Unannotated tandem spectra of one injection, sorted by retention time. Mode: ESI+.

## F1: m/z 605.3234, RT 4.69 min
- 124.0784 = 14
- 167.0724 = 6
- 180.1017 = 100
- 181.1108 = 8
- 303.1717 = 76
- 317.1524 = 13
- 343.1634 = 10
- 357.1793 = 28
- 358.1855 = 19
- 425.1205 = 6
- 466.7989 = 5
- 480.2633 = 6
- 484.2455 = 7
- 485.2459 = 6
- 605.3322 = 15

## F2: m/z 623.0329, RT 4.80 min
- 289.9427 = 5
- 331.9536 = 6
- 351.9623 = 7
- 353.9528 = 4
- 393.9701 = 13
- 413.9762 = 9
- 415.9724 = 14
- 455.9888 = 14
- 457.9844 = 5
- 475.9933 = 20
- 477.9892 = 35
- 540.0059 = 86
- 541.0088 = 10
- 558.0174 = 26
- 623.0315 = 100

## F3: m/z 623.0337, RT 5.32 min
- 331.9514 = 11
- 351.9604 = 7
- 353.9517 = 4
- 373.9637 = 4
- 393.9712 = 19
- 413.9774 = 12
- 415.9751 = 9
- 455.9887 = 16
- 457.9829 = 6
- 475.9930 = 17
- 477.9910 = 36
- 478.9943 = 4
- 540.0060 = 96
- 541.0087 = 9
- 558.0182 = 27
- 559.0223 = 4
- 623.0323 = 100

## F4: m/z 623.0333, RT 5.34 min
- 291.9417 = 4
- 331.9540 = 7
- 351.9615 = 8
- 393.9704 = 15
- 395.9704 = 4
- 413.9782 = 12
- 415.9748 = 10
- 455.9876 = 14
- 457.9834 = 5
- 475.9923 = 15
- 477.9893 = 30
- 540.0063 = 85
- 541.0122 = 9
- 558.0192 = 25
- 623.0320 = 100

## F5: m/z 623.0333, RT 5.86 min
- 125.9922 = 6
- 289.9413 = 5
- 331.9526 = 9
- 351.9591 = 5
- 393.9718 = 16
- 395.9652 = 4
- 413.9763 = 10
- 415.9732 = 14
- 455.9886 = 18
- 457.9828 = 6
- 475.9925 = 20
- 477.9903 = 38
- 540.0059 = 93
- 541.0069 = 13
- 558.0170 = 32
- 623.0312 = 100

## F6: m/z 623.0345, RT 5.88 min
- 289.9427 = 8
- 331.9526 = 9
- 351.9636 = 7
- 353.9548 = 4
- 393.9710 = 12
- 413.9756 = 11
- 415.9737 = 9
- 455.9895 = 15
- 457.9799 = 7
- 475.9908 = 11
- 477.9915 = 33
- 478.9934 = 5
- 540.0065 = 100
- 541.0099 = 12
- 558.0163 = 26
- 623.0313 = 97

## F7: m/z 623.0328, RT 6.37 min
- 292.9217 = 4
- 331.9524 = 7
- 351.9596 = 5
- 353.9519 = 4
- 393.9710 = 17
- 395.9643 = 4
- 413.9746 = 5
- 415.9732 = 11
- 455.9873 = 15
- 457.9825 = 4
- 475.9955 = 19
- 477.9914 = 31
- 478.9917 = 4
- 540.0065 = 78
- 541.0065 = 11
- 558.0159 = 23
- 623.0308 = 100

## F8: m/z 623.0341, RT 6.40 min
- 351.9602 = 4
- 393.9708 = 16
- 413.9777 = 12
- 415.9704 = 9
- 455.9865 = 16
- 475.9946 = 14
- 477.9899 = 28
- 478.9796 = 4
- 540.0043 = 85
- 541.0091 = 10
- 558.0156 = 36
- 623.0308 = 100

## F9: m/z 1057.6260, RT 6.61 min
- 137.0572 = 5
- 1057.6200 = 100

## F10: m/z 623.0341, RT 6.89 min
- 125.9909 = 4
- 289.9430 = 6
- 291.9410 = 4
- 309.9483 = 4
- 331.9547 = 5
- 351.9580 = 6
- 393.9700 = 16
- 395.9707 = 4
- 413.9794 = 13
- 415.9724 = 10
- 455.9881 = 16
- 457.9817 = 4
- 475.9951 = 17
- 477.9899 = 35
- 494.0037 = 4
- 540.0057 = 87
- 541.0058 = 14
- 558.0156 = 25
- 559.0187 = 7
- 623.0308 = 100

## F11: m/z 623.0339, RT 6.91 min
- 289.9433 = 4
- 331.9549 = 11
- 351.9599 = 6
- 353.9579 = 4
- 393.9698 = 14
- 395.9616 = 5
- 413.9756 = 6
- 415.9728 = 12
- 455.9852 = 13
- 457.9854 = 4
- 475.9955 = 19
- 477.9900 = 35
- 540.0065 = 94
- 541.0089 = 11
- 558.0168 = 25
- 623.0315 = 100

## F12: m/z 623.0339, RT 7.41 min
- 331.9541 = 7
- 351.9585 = 8
- 373.9685 = 4
- 391.9757 = 4
- 393.9715 = 13
- 413.9791 = 8
- 415.9738 = 12
- 455.9884 = 12
- 457.9869 = 4
- 475.9921 = 13
- 477.9899 = 29
- 540.0072 = 82
- 541.0108 = 8
- 558.0168 = 27
- 623.0311 = 100

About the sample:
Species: Homo sapiens
MS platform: maXis
Sample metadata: clinical group: healthy; material: feces
Title: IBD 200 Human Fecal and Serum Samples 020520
